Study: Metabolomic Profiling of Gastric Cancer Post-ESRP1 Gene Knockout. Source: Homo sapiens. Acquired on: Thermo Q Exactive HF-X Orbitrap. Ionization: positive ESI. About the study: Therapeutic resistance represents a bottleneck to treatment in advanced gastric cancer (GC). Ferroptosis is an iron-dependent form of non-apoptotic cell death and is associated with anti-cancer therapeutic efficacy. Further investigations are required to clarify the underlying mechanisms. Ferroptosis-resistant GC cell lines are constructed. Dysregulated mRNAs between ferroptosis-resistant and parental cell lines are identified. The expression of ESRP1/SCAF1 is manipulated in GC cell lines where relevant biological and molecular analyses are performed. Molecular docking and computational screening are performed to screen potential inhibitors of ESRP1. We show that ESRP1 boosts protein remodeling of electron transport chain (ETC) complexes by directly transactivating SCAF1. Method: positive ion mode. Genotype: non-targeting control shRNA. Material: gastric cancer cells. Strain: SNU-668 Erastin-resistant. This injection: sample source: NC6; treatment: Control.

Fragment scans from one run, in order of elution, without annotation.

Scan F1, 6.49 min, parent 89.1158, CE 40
>30%: m/z 72.045 / 89.116
<10%: m/z 72.081

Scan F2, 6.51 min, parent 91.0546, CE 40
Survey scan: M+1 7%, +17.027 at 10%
>30%: m/z 91.054
10-30%: m/z 65.039
<10%: m/z 66.043

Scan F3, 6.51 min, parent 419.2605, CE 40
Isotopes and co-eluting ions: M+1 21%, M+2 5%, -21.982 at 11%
>30%: m/z 419.261
<10%: m/z 419.472

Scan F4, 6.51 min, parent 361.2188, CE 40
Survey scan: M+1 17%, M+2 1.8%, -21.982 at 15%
>30%: m/z 361.218
<10%: m/z 129.018

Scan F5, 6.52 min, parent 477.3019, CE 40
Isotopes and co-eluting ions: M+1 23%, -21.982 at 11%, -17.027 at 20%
>30%: m/z 477.302
<10%: m/z 53.030 / 53.037 / 86.096 / 102.128 / 365.191

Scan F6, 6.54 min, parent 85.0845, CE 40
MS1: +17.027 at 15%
>30%: m/z 57.071 / 67.055 / 69.033 / 69.070

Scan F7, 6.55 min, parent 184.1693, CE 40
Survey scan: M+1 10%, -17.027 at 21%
>30%: m/z 55.055 / 69.070 / 83.086 / 149.132 / 167.143 / 184.168
10-30%: m/z 57.070 / 67.055 / 81.070 / 86.060 / 86.097 / 93.070 / 95.086 / 97.065 / 97.101 / 100.076 / 107.086 / 109.101 / 111.080 / 114.091 / 121.101 / 125.000
<10%: m/z 57.034 / 60.081 / 71.049 / 71.086 / 72.081 / 79.054 / 83.049 / 123.116 / 125.096 / 125.132 / 128.107 / 142.158 / 150.135 / 168.146

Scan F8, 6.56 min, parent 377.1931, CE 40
>30%: m/z 377.189
<10%: m/z 57.070 / 76.902 / 302.178 / 359.282

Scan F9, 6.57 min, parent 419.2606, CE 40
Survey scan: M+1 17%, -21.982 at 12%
>30%: m/z 419.261

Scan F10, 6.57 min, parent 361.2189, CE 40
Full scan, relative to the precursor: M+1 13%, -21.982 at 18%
>30%: m/z 361.218
<10%: m/z 129.018

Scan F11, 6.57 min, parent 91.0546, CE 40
>30%: m/z 91.054
10-30%: m/z 65.039
<10%: m/z 63.024 / 66.042 / 89.040

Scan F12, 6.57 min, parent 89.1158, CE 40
>30%: m/z 72.045 / 89.116
10-30%: m/z 72.081

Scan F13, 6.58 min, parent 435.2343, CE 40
>30%: m/z 154.123 / 171.147 / 212.230 / 303.027
10-30%: m/z 114.090 / 119.085

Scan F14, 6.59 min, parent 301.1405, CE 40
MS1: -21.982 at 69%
>30%: m/z 301.140
<10%: m/z 57.070 / 62.060 / 70.065 / 71.085 / 88.075 / 106.085 / 119.085 / 121.124 / 213.229 / 213.270 / 267.012 / 282.278 / 283.276 / 284.297

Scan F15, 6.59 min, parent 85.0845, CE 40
>30%: m/z 57.070 / 58.066 / 69.070

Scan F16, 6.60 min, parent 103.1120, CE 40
>30%: m/z 60.081 / 61.084
<10%: m/z 58.066 / 60.045 / 61.049 / 95.049

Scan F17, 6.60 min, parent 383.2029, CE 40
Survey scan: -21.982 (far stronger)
>30%: m/z 193.119 / 267.192
10-30%: m/z 209.150
<10%: m/z 55.054 / 57.070 / 72.937 / 82.040 / 96.057 / 152.091 / 179.102 / 191.102 / 193.081 / 194.122 / 195.133 / 207.133 / 242.927 / 246.204 / 325.232 / 354.206 / 355.211

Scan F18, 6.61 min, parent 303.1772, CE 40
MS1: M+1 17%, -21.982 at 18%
>30%: m/z 303.177
<10%: m/z 58.066 / 91.054 / 212.238

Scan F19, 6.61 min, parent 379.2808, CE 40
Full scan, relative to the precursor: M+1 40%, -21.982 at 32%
>30%: m/z 379.282
<10%: m/z 247.835 / 303.020 / 303.104 / 337.235

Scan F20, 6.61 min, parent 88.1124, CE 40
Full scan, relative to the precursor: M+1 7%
>30%: m/z 88.112
<10%: m/z 55.055 / 60.045 / 70.065 / 72.045

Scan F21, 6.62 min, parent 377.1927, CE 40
>30%: m/z 377.189
<10%: m/z 57.070 / 289.109 / 359.285

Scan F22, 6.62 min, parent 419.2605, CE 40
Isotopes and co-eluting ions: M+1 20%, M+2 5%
>30%: m/z 419.260
<10%: m/z 418.992

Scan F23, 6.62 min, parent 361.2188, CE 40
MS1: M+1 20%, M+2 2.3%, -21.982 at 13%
>30%: m/z 361.218
<10%: m/z 361.003 / 361.385 / 361.429

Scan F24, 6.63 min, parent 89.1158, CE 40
>30%: m/z 72.045 / 89.116
<10%: m/z 72.081

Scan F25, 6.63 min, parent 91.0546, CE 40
>30%: m/z 91.054
10-30%: m/z 65.039
<10%: m/z 73.047 / 79.579

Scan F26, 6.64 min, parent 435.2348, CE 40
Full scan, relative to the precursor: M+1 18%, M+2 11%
>30%: m/z 84.113 / 119.085 / 154.121 / 171.147 / 209.133 / 210.139 / 303.043

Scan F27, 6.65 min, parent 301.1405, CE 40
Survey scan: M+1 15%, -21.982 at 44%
>30%: m/z 301.140
<10%: m/z 57.070 / 70.066 / 71.086 / 88.075 / 98.918 / 106.086 / 171.003 / 213.071 / 282.276 / 283.283 / 284.296

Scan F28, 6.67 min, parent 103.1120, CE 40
>30%: m/z 60.081 / 61.085
<10%: m/z 58.066 / 61.048 / 75.100

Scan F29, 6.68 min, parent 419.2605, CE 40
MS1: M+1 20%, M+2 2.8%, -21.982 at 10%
>30%: m/z 419.261
<10%: m/z 418.995 / 419.465

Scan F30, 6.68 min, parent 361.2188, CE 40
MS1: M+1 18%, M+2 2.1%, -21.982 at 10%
>30%: m/z 361.218
<10%: m/z 361.388 / 361.432

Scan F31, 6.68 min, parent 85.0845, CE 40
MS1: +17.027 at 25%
>30%: m/z 57.071 / 58.065 / 67.055 / 69.034 / 69.070

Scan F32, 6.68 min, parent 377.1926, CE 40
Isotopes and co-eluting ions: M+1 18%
>30%: m/z 377.191
<10%: m/z 57.070 / 129.016 / 153.072 / 303.030 / 303.113 / 337.184 / 350.284 / 359.285 / 368.301

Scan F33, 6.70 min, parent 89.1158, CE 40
>30%: m/z 72.045 / 89.116
10-30%: m/z 72.081
<10%: m/z 80.089

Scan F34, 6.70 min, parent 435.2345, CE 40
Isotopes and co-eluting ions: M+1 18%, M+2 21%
>30%: m/z 435.230
<10%: m/z 71.042 / 80.066 / 112.895 / 114.090 / 114.894 / 154.122 / 170.132 / 194.883 / 209.133 / 210.138 / 255.817 / 272.017 / 286.903 / 393.294 / 394.301

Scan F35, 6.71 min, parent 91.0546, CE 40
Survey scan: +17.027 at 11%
>30%: m/z 91.054
10-30%: m/z 65.039
<10%: m/z 87.505

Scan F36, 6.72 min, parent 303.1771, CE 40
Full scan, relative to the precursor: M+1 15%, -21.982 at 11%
>30%: m/z 303.177
<10%: m/z 58.066 / 91.054 / 212.237

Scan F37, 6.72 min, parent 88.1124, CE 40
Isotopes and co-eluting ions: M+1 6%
>30%: m/z 88.112
<10%: m/z 55.055 / 60.045 / 70.066 / 72.045

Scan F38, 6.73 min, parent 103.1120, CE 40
>30%: m/z 60.081 / 61.085
<10%: m/z 58.065 / 75.100 / 95.049

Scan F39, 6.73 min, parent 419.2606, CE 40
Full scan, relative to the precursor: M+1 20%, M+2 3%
>30%: m/z 419.261
<10%: m/z 418.996

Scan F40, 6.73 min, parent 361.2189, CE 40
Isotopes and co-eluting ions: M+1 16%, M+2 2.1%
>30%: m/z 361.218
<10%: m/z 361.388 / 361.431
